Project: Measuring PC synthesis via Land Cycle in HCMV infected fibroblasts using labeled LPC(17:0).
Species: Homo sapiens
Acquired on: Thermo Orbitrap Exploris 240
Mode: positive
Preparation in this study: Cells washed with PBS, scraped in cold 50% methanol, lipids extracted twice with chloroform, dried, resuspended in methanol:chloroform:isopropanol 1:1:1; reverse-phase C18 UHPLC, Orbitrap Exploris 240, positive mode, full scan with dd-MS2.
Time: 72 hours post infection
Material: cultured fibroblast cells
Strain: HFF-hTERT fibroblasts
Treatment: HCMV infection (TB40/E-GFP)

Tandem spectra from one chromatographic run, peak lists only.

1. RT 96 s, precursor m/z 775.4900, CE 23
mz:155.8510 ab:85, mz:162.0044 ab:84, mz:361.2034 ab:91, mz:367.6654 ab:100, mz:397.3327 ab:83
mz:428.7021 ab:98, mz:704.0826 ab:93

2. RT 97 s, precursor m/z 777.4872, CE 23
mz:86.9768 ab:33, mz:254.8258 ab:41, mz:312.7816 ab:32, mz:370.7420 ab:36, mz:428.6997 ab:100
mz:430.6973 ab:94, mz:488.6548 ab:92, mz:544.6173 ab:43, mz:546.6153 ab:96, mz:681.9602 ab:33

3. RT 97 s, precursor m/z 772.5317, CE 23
mz:110.0503 ab:100, mz:125.1496 ab:82, mz:197.9664 ab:86, mz:239.0962 ab:94, mz:256.9758 ab:82
mz:262.0091 ab:91, mz:375.9640 ab:86, mz:549.6401 ab:95

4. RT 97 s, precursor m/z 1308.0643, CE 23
mz:664.5280 ab:4, mz:666.5230 ab:6, mz:778.4473 ab:13, mz:780.4449 ab:58, mz:782.4415 ab:100
mz:784.4388 ab:64, mz:786.4357 ab:16, mz:956.3149 ab:11, mz:958.3152 ab:16, mz:1016.2725 ab:5

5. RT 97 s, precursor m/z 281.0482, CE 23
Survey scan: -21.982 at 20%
mz:76.9315 ab:15, mz:97.8573 ab:14, mz:106.9843 ab:14, mz:281.0490 ab:100

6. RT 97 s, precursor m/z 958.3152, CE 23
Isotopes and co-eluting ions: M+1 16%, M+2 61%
mz:432.6937 ab:58, mz:488.6555 ab:42, mz:490.6524 ab:41, mz:548.6104 ab:92, mz:550.6078 ab:69
mz:608.5670 ab:59, mz:664.5282 ab:80, mz:666.5248 ab:100, mz:782.4412 ab:48, mz:784.4400 ab:50

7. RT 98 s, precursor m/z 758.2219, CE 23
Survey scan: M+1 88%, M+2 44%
mz:221.0847 ab:14, mz:239.0955 ab:21, mz:281.0510 ab:22, mz:299.0617 ab:100, mz:341.0182 ab:12
mz:355.0696 ab:41, mz:359.0280 ab:36, mz:415.0363 ab:41, mz:429.0889 ab:58, mz:503.1072 ab:50

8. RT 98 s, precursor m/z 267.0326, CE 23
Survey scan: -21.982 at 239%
mz:76.9988 ab:58, mz:79.8731 ab:56, mz:126.0316 ab:63, mz:253.0521 ab:100

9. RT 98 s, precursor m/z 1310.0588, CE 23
mz:666.5253 ab:8, mz:778.4495 ab:9, mz:780.4446 ab:44, mz:782.4415 ab:92, mz:784.4388 ab:100
mz:786.4366 ab:51, mz:788.4329 ab:7, mz:956.3206 ab:5, mz:958.3164 ab:13, mz:960.3118 ab:12

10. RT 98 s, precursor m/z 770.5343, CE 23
mz:112.0568 ab:92, mz:112.9382 ab:87, mz:286.9258 ab:97, mz:372.4054 ab:100, mz:533.8522 ab:93

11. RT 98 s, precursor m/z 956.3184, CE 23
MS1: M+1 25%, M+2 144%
mz:430.6971 ab:52, mz:490.6529 ab:40, mz:546.6134 ab:70, mz:548.6110 ab:66, mz:604.5706 ab:35
mz:606.5692 ab:62, mz:662.5311 ab:44, mz:664.5267 ab:100, mz:666.5249 ab:72, mz:782.4395 ab:54

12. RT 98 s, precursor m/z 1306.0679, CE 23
mz:776.4555 ab:5, mz:778.4482 ab:37, mz:780.4446 ab:100, mz:782.4419 ab:95, mz:784.4388 ab:32
mz:786.4357 ab:5, mz:954.3223 ab:8, mz:956.3192 ab:16, mz:958.3148 ab:6, mz:1014.2816 ab:4

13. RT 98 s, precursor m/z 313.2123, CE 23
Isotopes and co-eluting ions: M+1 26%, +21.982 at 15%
mz:60.9909 ab:29, mz:80.9478 ab:46, mz:157.1334 ab:42, mz:196.8646 ab:36, mz:205.1468 ab:28
mz:262.8835 ab:31, mz:295.2016 ab:29, mz:299.0036 ab:100, mz:299.0617 ab:49, mz:313.2138 ab:37

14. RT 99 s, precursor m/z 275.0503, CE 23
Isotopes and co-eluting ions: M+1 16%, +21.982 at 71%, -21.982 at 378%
mz:62.9817 ab:77, mz:77.8729 ab:8, mz:80.8953 ab:7, mz:231.0603 ab:100, mz:232.9613 ab:7
mz:242.9729 ab:32, mz:247.3068 ab:7, mz:260.9913 ab:75, mz:275.0503 ab:86

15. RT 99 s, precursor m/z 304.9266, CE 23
mz:260.9911 ab:13, mz:272.9891 ab:3, mz:275.0070 ab:5, mz:276.9863 ab:10, mz:291.0016 ab:100
mz:304.9266 ab:48

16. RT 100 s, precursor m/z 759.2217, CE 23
mz:299.0616 ab:100, mz:300.0614 ab:66, mz:355.0712 ab:28, mz:356.0711 ab:45, mz:359.0286 ab:35
mz:415.0365 ab:45, mz:416.0371 ab:41, mz:429.0878 ab:49, mz:430.0883 ab:60, mz:504.1084 ab:64

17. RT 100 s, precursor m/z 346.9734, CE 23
mz:262.9704 ab:3, mz:287.1252 ab:4, mz:291.0022 ab:3, mz:304.9261 ab:3, mz:305.0173 ab:2
mz:332.9574 ab:6, mz:346.9734 ab:100

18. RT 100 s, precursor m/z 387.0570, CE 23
mz:50.9675 ab:3, mz:77.0773 ab:3, mz:88.0757 ab:9, mz:123.1169 ab:4, mz:162.1706 ab:3
mz:170.1537 ab:6, mz:200.8465 ab:3, mz:355.0282 ab:3, mz:369.1327 ab:3, mz:387.0571 ab:100

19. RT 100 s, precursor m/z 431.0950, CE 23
mz:80.9478 ab:6, mz:181.0648 ab:3, mz:196.8651 ab:3, mz:198.8618 ab:3, mz:254.8244 ab:2
mz:256.8213 ab:4, mz:274.0987 ab:12, mz:361.0262 ab:3, mz:364.1188 ab:2, mz:431.0944 ab:100

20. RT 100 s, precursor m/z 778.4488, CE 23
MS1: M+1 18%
mz:254.8240 ab:38, mz:312.7817 ab:25, mz:370.7411 ab:35, mz:428.6996 ab:93, mz:430.6966 ab:95
mz:486.6583 ab:50, mz:488.6551 ab:80, mz:544.6161 ab:48, mz:546.6134 ab:100, mz:604.5720 ab:48

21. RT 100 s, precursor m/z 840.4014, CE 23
mz:256.8208 ab:85, mz:258.0637 ab:44, mz:432.6948 ab:66, mz:488.6551 ab:74, mz:490.6529 ab:100
mz:546.6132 ab:47, mz:548.6104 ab:92, mz:666.5230 ab:50, mz:780.4441 ab:44, mz:782.4425 ab:94

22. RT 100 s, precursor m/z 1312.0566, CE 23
mz:780.4459 ab:25, mz:782.4420 ab:57, mz:784.4393 ab:100, mz:786.4355 ab:71, mz:786.5198 ab:5
mz:788.4337 ab:21, mz:958.3155 ab:8, mz:960.3116 ab:14, mz:962.3123 ab:8, mz:1018.2703 ab:6

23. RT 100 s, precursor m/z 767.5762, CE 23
mz:105.8909 ab:97, mz:245.1138 ab:95, mz:552.6956 ab:98, mz:735.0024 ab:100

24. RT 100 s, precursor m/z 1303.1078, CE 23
mz:286.2017 ab:9, mz:776.4511 ab:13, mz:778.4474 ab:41, mz:780.4445 ab:91, mz:782.4418 ab:100
mz:784.4411 ab:70, mz:786.4386 ab:17, mz:956.3210 ab:17, mz:958.3156 ab:10, mz:960.3145 ab:11

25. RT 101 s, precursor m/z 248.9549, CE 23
mz:52.9258 ab:1, mz:84.9830 ab:1, mz:190.8730 ab:1, mz:202.0889 ab:3, mz:218.1256 ab:1
mz:231.1010 ab:2, mz:248.9549 ab:100

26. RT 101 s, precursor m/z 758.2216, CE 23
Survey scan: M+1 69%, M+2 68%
mz:281.0522 ab:38, mz:299.0617 ab:100, mz:300.0627 ab:34, mz:301.0584 ab:72, mz:359.0303 ab:34
mz:361.0262 ab:35, mz:417.0358 ab:45, mz:429.0884 ab:38, mz:431.0867 ab:58, mz:505.1058 ab:50

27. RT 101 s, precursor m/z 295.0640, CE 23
mz:57.0445 ab:6, mz:86.0009 ab:8, mz:138.8304 ab:7, mz:140.1072 ab:13, mz:191.1087 ab:7
mz:262.9708 ab:10, mz:277.1920 ab:10, mz:295.0636 ab:100

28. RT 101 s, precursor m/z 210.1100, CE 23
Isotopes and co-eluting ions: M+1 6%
mz:210.1099 ab:100

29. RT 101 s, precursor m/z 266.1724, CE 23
mz:144.0161 ab:1, mz:266.1728 ab:100

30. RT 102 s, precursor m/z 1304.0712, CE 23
mz:776.4509 ab:10, mz:778.4470 ab:58, mz:780.4444 ab:100, mz:782.4412 ab:46, mz:784.4365 ab:11
mz:786.4326 ab:13, mz:952.3207 ab:6, mz:954.3200 ab:14, mz:956.3185 ab:10, mz:1012.2766 ab:4

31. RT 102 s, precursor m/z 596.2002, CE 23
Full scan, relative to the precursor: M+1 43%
mz:132.9240 ab:1, mz:247.0922 ab:1, mz:264.2002 ab:1, mz:299.2344 ab:1, mz:416.2972 ab:1
mz:586.9466 ab:1, mz:596.1994 ab:100

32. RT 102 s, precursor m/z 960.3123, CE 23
mz:432.6937 ab:41, mz:490.6518 ab:39, mz:548.6111 ab:73, mz:550.6061 ab:100, mz:608.5674 ab:60
mz:610.5649 ab:43, mz:664.5307 ab:42, mz:666.5245 ab:71, mz:668.5201 ab:68, mz:784.4406 ab:36

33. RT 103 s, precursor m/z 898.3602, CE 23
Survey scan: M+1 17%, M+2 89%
mz:430.6968 ab:94, mz:432.6928 ab:60, mz:488.6532 ab:47, mz:546.6127 ab:46, mz:548.6113 ab:100
mz:550.6098 ab:48, mz:604.5745 ab:32, mz:606.5690 ab:46, mz:664.5244 ab:51, mz:780.4427 ab:55

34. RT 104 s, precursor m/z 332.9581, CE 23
mz:202.0655 ab:1, mz:202.1029 ab:1, mz:262.9700 ab:1, mz:276.9860 ab:10, mz:291.0019 ab:17
mz:294.9982 ab:2, mz:302.9474 ab:1, mz:309.0130 ab:3, mz:318.9422 ab:7, mz:332.9580 ab:100

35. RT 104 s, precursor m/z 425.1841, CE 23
mz:382.9039 ab:4, mz:392.9244 ab:10, mz:396.9189 ab:7, mz:410.9352 ab:100, mz:411.9350 ab:21

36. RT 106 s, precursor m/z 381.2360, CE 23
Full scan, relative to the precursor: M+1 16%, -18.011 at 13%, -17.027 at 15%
mz:146.8421 ab:2, mz:176.0964 ab:2, mz:348.9706 ab:10, mz:349.2100 ab:32, mz:381.2361 ab:100

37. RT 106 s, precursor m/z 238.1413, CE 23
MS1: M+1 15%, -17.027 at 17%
mz:80.9862 ab:1, mz:95.0074 ab:1, mz:113.0229 ab:1, mz:159.0289 ab:2, mz:202.0654 ab:1
mz:238.1413 ab:100

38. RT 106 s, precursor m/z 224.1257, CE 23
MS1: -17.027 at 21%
mz:59.0501 ab:1, mz:72.0084 ab:1, mz:73.0572 ab:1, mz:106.0351 ab:1, mz:140.0520 ab:1
mz:190.0349 ab:1, mz:224.1256 ab:100

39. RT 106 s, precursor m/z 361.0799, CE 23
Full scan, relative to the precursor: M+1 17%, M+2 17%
mz:50.9804 ab:5, mz:66.9572 ab:5, mz:67.0981 ab:5, mz:175.8106 ab:5, mz:262.9706 ab:16
mz:276.9864 ab:100, mz:294.9966 ab:11, mz:318.9422 ab:30, mz:336.9525 ab:9, mz:346.9906 ab:15

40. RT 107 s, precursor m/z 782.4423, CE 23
mz:372.7379 ab:29, mz:374.7351 ab:30, mz:430.6967 ab:81, mz:432.6933 ab:100, mz:434.6903 ab:28
mz:488.6547 ab:37, mz:490.6523 ab:79, mz:548.6107 ab:67, mz:550.6075 ab:42, mz:608.5670 ab:27

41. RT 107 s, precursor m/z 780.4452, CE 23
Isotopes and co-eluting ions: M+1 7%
mz:256.8211 ab:23, mz:372.7385 ab:32, mz:428.6998 ab:32, mz:430.6963 ab:100, mz:432.6934 ab:53
mz:488.6551 ab:63, mz:490.6517 ab:37, mz:546.6132 ab:55, mz:548.6107 ab:60, mz:606.5685 ab:28

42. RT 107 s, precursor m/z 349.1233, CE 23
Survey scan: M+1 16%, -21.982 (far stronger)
mz:62.9817 ab:8, mz:158.9666 ab:2, mz:189.0498 ab:46, mz:231.0606 ab:2, mz:233.0394 ab:10
mz:289.1022 ab:38, mz:292.9991 ab:4, mz:307.0157 ab:4, mz:331.1136 ab:2, mz:349.1233 ab:100

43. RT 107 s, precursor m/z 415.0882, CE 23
mz:53.9602 ab:2, mz:107.0258 ab:2, mz:133.0854 ab:3, mz:174.2218 ab:2, mz:355.0284 ab:2
mz:382.9049 ab:3, mz:400.9133 ab:2, mz:415.0880 ab:100

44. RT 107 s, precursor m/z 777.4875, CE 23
mz:400.8836 ab:34, mz:428.7002 ab:63, mz:430.6960 ab:69, mz:488.6555 ab:49, mz:546.6153 ab:100
mz:551.0818 ab:29

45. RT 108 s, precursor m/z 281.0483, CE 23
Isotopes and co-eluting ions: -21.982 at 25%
mz:55.0178 ab:30, mz:83.0493 ab:23, mz:126.8838 ab:10, mz:172.7907 ab:11, mz:207.0630 ab:12
mz:235.0958 ab:14, mz:248.9540 ab:12, mz:262.9699 ab:11, mz:281.0492 ab:100

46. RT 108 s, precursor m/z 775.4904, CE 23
mz:104.9642 ab:53, mz:428.7000 ab:64, mz:474.7343 ab:59, mz:486.6583 ab:100, mz:544.6166 ab:69
mz:545.9219 ab:52

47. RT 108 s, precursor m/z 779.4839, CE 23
mz:254.8241 ab:59, mz:337.1303 ab:30, mz:372.7371 ab:40, mz:428.7008 ab:43, mz:430.6978 ab:100
mz:432.6945 ab:80, mz:488.6551 ab:70, mz:490.6518 ab:39, mz:546.6146 ab:80, mz:548.6098 ab:69

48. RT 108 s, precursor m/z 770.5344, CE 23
mz:137.8524 ab:56, mz:191.0300 ab:69, mz:202.0885 ab:100, mz:253.8805 ab:56, mz:265.3109 ab:55
mz:276.7978 ab:54, mz:283.8413 ab:55, mz:311.1117 ab:55, mz:501.4949 ab:64, mz:610.4765 ab:60

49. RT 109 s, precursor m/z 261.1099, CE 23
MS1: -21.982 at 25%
mz:111.0443 ab:1, mz:137.1659 ab:1, mz:174.1929 ab:1, mz:186.7773 ab:1, mz:205.8633 ab:1
mz:241.8361 ab:1, mz:242.9722 ab:1, mz:246.9752 ab:11, mz:248.9729 ab:1, mz:261.1098 ab:100

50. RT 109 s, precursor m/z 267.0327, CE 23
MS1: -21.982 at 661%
mz:62.9818 ab:63, mz:86.0081 ab:58, mz:107.0703 ab:66, mz:185.1289 ab:59, mz:209.7838 ab:60
mz:249.1857 ab:100, mz:267.0337 ab:69

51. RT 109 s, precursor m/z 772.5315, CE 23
mz:80.9478 ab:100, mz:239.0955 ab:90, mz:349.1505 ab:82, mz:452.1896 ab:64, mz:500.2394 ab:69
mz:654.5358 ab:76, mz:693.8829 ab:78, mz:754.4316 ab:74

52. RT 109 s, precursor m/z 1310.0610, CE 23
mz:778.4503 ab:7, mz:780.4449 ab:33, mz:782.4417 ab:87, mz:784.4388 ab:100, mz:786.4356 ab:47
mz:788.4349 ab:5, mz:956.3159 ab:8, mz:958.3149 ab:12, mz:960.3146 ab:15, mz:1018.2706 ab:6

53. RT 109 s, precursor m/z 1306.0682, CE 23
mz:202.0887 ab:5, mz:662.5312 ab:5, mz:778.4487 ab:37, mz:780.4443 ab:100, mz:782.4418 ab:91
mz:784.4388 ab:29, mz:954.3181 ab:5, mz:956.3149 ab:15, mz:958.3127 ab:9, mz:1014.2717 ab:5

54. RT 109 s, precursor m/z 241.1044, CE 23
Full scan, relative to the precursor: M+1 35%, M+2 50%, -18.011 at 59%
mz:90.0992 ab:4, mz:166.0598 ab:21, mz:212.2627 ab:4, mz:228.0038 ab:9, mz:241.1049 ab:100

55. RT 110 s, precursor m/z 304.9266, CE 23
mz:260.9913 ab:12, mz:272.9911 ab:5, mz:275.0070 ab:5, mz:276.9861 ab:8, mz:291.0019 ab:100
mz:304.9268 ab:23

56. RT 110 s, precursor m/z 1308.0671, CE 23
mz:287.3067 ab:3, mz:778.4485 ab:19, mz:780.4450 ab:64, mz:782.4418 ab:100, mz:784.4386 ab:57
mz:786.4376 ab:16, mz:822.6456 ab:3, mz:956.3144 ab:9, mz:958.3112 ab:15, mz:960.3077 ab:5

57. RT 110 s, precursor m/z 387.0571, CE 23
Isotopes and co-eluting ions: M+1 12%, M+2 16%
mz:88.0755 ab:5, mz:105.0698 ab:10, mz:123.1168 ab:4, mz:150.9492 ab:3, mz:170.1537 ab:5
mz:260.8937 ab:3, mz:387.0571 ab:100

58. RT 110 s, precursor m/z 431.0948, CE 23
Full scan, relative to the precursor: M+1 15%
mz:54.9267 ab:2, mz:80.9477 ab:5, mz:196.8649 ab:3, mz:198.8621 ab:2, mz:256.8206 ab:3
mz:274.0983 ab:12, mz:361.0262 ab:5, mz:378.1483 ab:2, mz:416.9200 ab:2, mz:431.0945 ab:100

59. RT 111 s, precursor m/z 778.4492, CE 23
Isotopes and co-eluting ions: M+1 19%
mz:254.8244 ab:23, mz:370.7404 ab:32, mz:372.7384 ab:23, mz:428.7009 ab:72, mz:430.6968 ab:100
mz:486.6580 ab:48, mz:488.6558 ab:72, mz:544.6188 ab:39, mz:546.6131 ab:92, mz:604.5735 ab:43

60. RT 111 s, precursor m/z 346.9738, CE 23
mz:262.9706 ab:5, mz:276.9863 ab:4, mz:291.0018 ab:36, mz:304.9277 ab:2, mz:305.0174 ab:44
mz:309.0124 ab:6, mz:316.9645 ab:1, mz:323.0273 ab:2, mz:332.9564 ab:9, mz:346.9735 ab:100

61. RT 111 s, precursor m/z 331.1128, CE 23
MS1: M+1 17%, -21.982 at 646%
mz:62.9817 ab:32, mz:213.0497 ab:2, mz:231.0603 ab:1, mz:253.1317 ab:3, mz:257.0396 ab:1
mz:285.1844 ab:1, mz:305.1326 ab:1, mz:313.1262 ab:2, mz:316.9991 ab:3, mz:331.1128 ab:100

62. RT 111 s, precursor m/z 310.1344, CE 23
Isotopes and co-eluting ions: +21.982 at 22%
mz:120.0217 ab:1, mz:154.1223 ab:1, mz:161.1171 ab:2, mz:174.0581 ab:1, mz:275.2010 ab:2
mz:291.9114 ab:2, mz:293.2113 ab:3, mz:310.1340 ab:100

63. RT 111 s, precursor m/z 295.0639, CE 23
mz:71.9468 ab:5, mz:93.0199 ab:5, mz:96.0997 ab:5, mz:128.0975 ab:5, mz:136.0590 ab:5
mz:238.9853 ab:7, mz:261.1408 ab:5, mz:262.9698 ab:6, mz:278.2191 ab:6, mz:295.0638 ab:100

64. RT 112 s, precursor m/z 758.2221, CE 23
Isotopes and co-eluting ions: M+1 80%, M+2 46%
mz:149.0450 ab:16, mz:221.0850 ab:16, mz:239.0954 ab:16, mz:281.0511 ab:34, mz:299.0616 ab:100
mz:355.0703 ab:37, mz:359.0288 ab:42, mz:415.0369 ab:42, mz:429.0888 ab:62, mz:503.1067 ab:62

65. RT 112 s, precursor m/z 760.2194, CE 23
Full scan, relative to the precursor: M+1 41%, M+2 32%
mz:299.0617 ab:100, mz:300.0630 ab:52, mz:301.0597 ab:49, mz:355.0702 ab:54, mz:359.0284 ab:39
mz:415.0369 ab:41, mz:417.0352 ab:63, mz:431.0876 ab:73, mz:504.1073 ab:38, mz:505.1098 ab:62

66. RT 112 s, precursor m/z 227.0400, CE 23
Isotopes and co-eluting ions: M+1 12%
mz:197.0294 ab:12, mz:201.0245 ab:5, mz:213.0242 ab:4, mz:215.0400 ab:100, mz:227.0399 ab:7

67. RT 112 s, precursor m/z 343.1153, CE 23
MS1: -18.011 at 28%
mz:161.8210 ab:84, mz:170.0672 ab:100

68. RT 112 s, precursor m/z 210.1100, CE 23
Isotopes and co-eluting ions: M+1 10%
mz:210.1099 ab:100, mz:210.1849 ab:1

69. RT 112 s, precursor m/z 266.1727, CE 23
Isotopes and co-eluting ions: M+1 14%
mz:67.0636 ab:1, mz:74.9070 ab:1, mz:81.9646 ab:1, mz:87.0013 ab:1, mz:143.1555 ab:1
mz:249.1840 ab:1, mz:266.1726 ab:100

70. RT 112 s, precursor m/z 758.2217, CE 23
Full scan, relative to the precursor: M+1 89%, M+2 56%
mz:281.0514 ab:34, mz:299.0620 ab:100, mz:300.0619 ab:58, mz:356.0707 ab:29, mz:359.0290 ab:34
mz:415.0373 ab:35, mz:416.0380 ab:37, mz:429.0890 ab:41, mz:430.0897 ab:57, mz:504.1088 ab:57

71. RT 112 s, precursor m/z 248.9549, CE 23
mz:79.0537 ab:1, mz:211.1304 ab:2, mz:217.8750 ab:1, mz:230.9442 ab:2, mz:231.1381 ab:3
mz:234.9391 ab:2, mz:238.0025 ab:1, mz:248.9549 ab:100

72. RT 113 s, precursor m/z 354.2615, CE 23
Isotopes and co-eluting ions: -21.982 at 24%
mz:55.9441 ab:1, mz:91.0574 ab:2, mz:194.9319 ab:1, mz:240.8313 ab:1, mz:285.0096 ab:5
mz:297.0332 ab:7, mz:321.9398 ab:2, mz:335.9550 ab:2, mz:346.2591 ab:2, mz:354.2613 ab:100

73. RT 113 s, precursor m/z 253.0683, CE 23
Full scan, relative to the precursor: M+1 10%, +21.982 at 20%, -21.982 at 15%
mz:146.9283 ab:6, mz:154.8700 ab:6, mz:235.1321 ab:7, mz:235.1698 ab:6, mz:239.0370 ab:6
mz:253.0683 ab:100

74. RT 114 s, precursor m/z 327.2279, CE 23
mz:271.0787 ab:100

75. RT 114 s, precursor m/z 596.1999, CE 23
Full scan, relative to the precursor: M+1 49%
mz:184.0737 ab:1, mz:195.1974 ab:1, mz:245.0345 ab:1, mz:264.1181 ab:1, mz:596.1997 ab:100

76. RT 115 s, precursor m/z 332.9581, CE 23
mz:62.9817 ab:1, mz:166.9686 ab:1, mz:262.9711 ab:1, mz:276.9861 ab:11, mz:291.0018 ab:21
mz:294.9969 ab:1, mz:305.0163 ab:4, mz:309.0122 ab:2, mz:318.9421 ab:8, mz:332.9579 ab:100

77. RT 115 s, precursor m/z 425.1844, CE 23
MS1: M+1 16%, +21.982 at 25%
mz:308.7595 ab:3, mz:378.9099 ab:4, mz:392.9248 ab:8, mz:393.0157 ab:6, mz:396.9200 ab:4
mz:406.9391 ab:3, mz:410.9352 ab:100, mz:411.9344 ab:18

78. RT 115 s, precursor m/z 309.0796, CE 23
mz:80.9478 ab:20, mz:174.0582 ab:78, mz:235.0577 ab:23, mz:263.1212 ab:18, mz:276.9860 ab:15
mz:290.9106 ab:23, mz:294.9060 ab:13, mz:309.0826 ab:100

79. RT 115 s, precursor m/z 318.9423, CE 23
mz:275.0068 ab:14, mz:276.9860 ab:7, mz:287.0063 ab:4, mz:291.0021 ab:6, mz:304.9268 ab:5
mz:305.0175 ab:100, mz:318.9423 ab:73

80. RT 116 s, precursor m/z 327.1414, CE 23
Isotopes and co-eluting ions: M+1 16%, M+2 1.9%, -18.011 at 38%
mz:271.0786 ab:1, mz:327.1413 ab:100

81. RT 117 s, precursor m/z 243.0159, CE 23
mz:58.9162 ab:2, mz:112.8415 ab:2, mz:125.1032 ab:2, mz:163.0125 ab:2, mz:182.0538 ab:8
mz:207.0986 ab:2, mz:225.0062 ab:2, mz:229.0002 ab:30, mz:243.0159 ab:100

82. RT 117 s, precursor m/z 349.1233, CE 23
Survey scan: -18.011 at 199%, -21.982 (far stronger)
mz:62.9817 ab:8, mz:105.0172 ab:2, mz:158.9665 ab:2, mz:189.0498 ab:40, mz:233.0393 ab:11
mz:289.1021 ab:29, mz:292.9994 ab:5, mz:307.0158 ab:5, mz:347.3586 ab:2, mz:349.1230 ab:100

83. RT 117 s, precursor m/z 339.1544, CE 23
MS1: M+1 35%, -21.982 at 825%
mz:57.9665 ab:4, mz:62.9817 ab:29, mz:97.9017 ab:3, mz:132.0250 ab:3, mz:258.3020 ab:3
mz:306.9243 ab:13, mz:320.9390 ab:15, mz:321.1696 ab:4, mz:324.9356 ab:3, mz:339.1557 ab:100

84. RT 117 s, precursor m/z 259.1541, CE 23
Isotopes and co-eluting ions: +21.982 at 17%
mz:80.9479 ab:17, mz:245.0508 ab:100, mz:246.9756 ab:100, mz:255.7163 ab:11

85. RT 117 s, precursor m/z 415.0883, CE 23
mz:119.0855 ab:3, mz:162.9007 ab:3, mz:247.0676 ab:3, mz:382.9050 ab:3, mz:415.0881 ab:100

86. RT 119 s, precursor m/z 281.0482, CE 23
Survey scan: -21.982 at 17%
mz:55.0179 ab:64, mz:59.9167 ab:21, mz:75.8901 ab:18, mz:82.9448 ab:28, mz:83.0491 ab:48
mz:281.0487 ab:100

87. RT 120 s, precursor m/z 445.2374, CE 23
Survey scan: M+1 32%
mz:81.8848 ab:2, mz:192.7865 ab:2, mz:242.9995 ab:2, mz:322.2783 ab:2, mz:327.1418 ab:11
mz:341.0172 ab:2, mz:359.0284 ab:6, mz:429.0887 ab:2, mz:432.4644 ab:2, mz:445.2369 ab:100

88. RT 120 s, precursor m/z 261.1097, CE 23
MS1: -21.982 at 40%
mz:53.0185 ab:2, mz:80.0143 ab:2, mz:82.9659 ab:3, mz:243.2102 ab:3, mz:246.9760 ab:22
mz:261.1097 ab:100

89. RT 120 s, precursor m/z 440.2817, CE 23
mz:53.9826 ab:7, mz:80.9480 ab:27, mz:94.8816 ab:8, mz:123.1420 ab:8, mz:174.0782 ab:7
mz:254.2964 ab:8, mz:311.1296 ab:100, mz:425.9505 ab:61, mz:426.9480 ab:37

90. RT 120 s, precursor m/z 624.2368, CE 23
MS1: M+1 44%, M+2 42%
mz:75.0383 ab:58, mz:85.0587 ab:44, mz:224.1929 ab:43, mz:295.1034 ab:100, mz:382.4721 ab:45
mz:509.0139 ab:53

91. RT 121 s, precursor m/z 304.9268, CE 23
mz:260.9913 ab:12, mz:272.9909 ab:4, mz:275.0067 ab:5, mz:276.9861 ab:8, mz:291.0017 ab:100
mz:304.9266 ab:15

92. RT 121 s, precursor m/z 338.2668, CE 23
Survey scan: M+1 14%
mz:92.0066 ab:1, mz:102.1293 ab:1, mz:134.9841 ab:1, mz:140.9712 ab:1, mz:158.1166 ab:1
mz:305.9265 ab:2, mz:306.9240 ab:2, mz:319.9423 ab:2, mz:320.9410 ab:3, mz:338.2666 ab:100

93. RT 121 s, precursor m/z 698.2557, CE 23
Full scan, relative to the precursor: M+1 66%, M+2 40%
mz:147.1901 ab:64, mz:221.0847 ab:98, mz:239.0949 ab:100, mz:264.1493 ab:60, mz:295.1033 ab:86
mz:299.0626 ab:75, mz:311.6902 ab:66, mz:508.6740 ab:66

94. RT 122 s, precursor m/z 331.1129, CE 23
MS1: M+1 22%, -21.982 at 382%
mz:62.9817 ab:30, mz:80.9480 ab:2, mz:213.0495 ab:2, mz:231.0605 ab:2, mz:253.1319 ab:2
mz:257.0397 ab:2, mz:305.1334 ab:2, mz:313.1250 ab:3, mz:316.9994 ab:2, mz:331.1127 ab:100

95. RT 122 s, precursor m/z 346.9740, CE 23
mz:260.9903 ab:3, mz:262.9713 ab:3, mz:272.9919 ab:4, mz:276.9864 ab:5, mz:291.0018 ab:65
mz:305.0174 ab:72, mz:309.0122 ab:10, mz:323.0275 ab:4, mz:332.9574 ab:7, mz:346.9735 ab:100

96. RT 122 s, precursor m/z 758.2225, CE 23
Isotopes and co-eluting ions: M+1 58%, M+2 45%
mz:80.9479 ab:100, mz:281.0519 ab:42, mz:299.0625 ab:79, mz:300.0634 ab:65, mz:301.0595 ab:54
mz:331.1133 ab:42, mz:356.0726 ab:72, mz:431.0876 ab:68, mz:499.5648 ab:40, mz:506.1072 ab:44

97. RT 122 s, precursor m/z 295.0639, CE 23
mz:66.9529 ab:12, mz:97.0329 ab:12, mz:135.0819 ab:12, mz:145.0051 ab:24, mz:166.7906 ab:13
mz:179.1438 ab:15, mz:221.1171 ab:37, mz:262.9710 ab:18, mz:277.2163 ab:77, mz:295.0637 ab:100

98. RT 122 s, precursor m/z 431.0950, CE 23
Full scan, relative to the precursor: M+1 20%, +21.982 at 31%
mz:80.9478 ab:5, mz:96.9676 ab:3, mz:97.9957 ab:3, mz:103.8720 ab:3, mz:224.1889 ab:2
mz:246.9044 ab:3, mz:274.0988 ab:11, mz:343.0159 ab:5, mz:361.0261 ab:9, mz:431.0945 ab:100

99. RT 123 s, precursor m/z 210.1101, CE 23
mz:74.0798 ab:1, mz:210.1100 ab:100

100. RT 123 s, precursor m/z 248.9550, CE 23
mz:80.9480 ab:3, mz:230.9441 ab:3, mz:234.9379 ab:3, mz:248.9548 ab:100
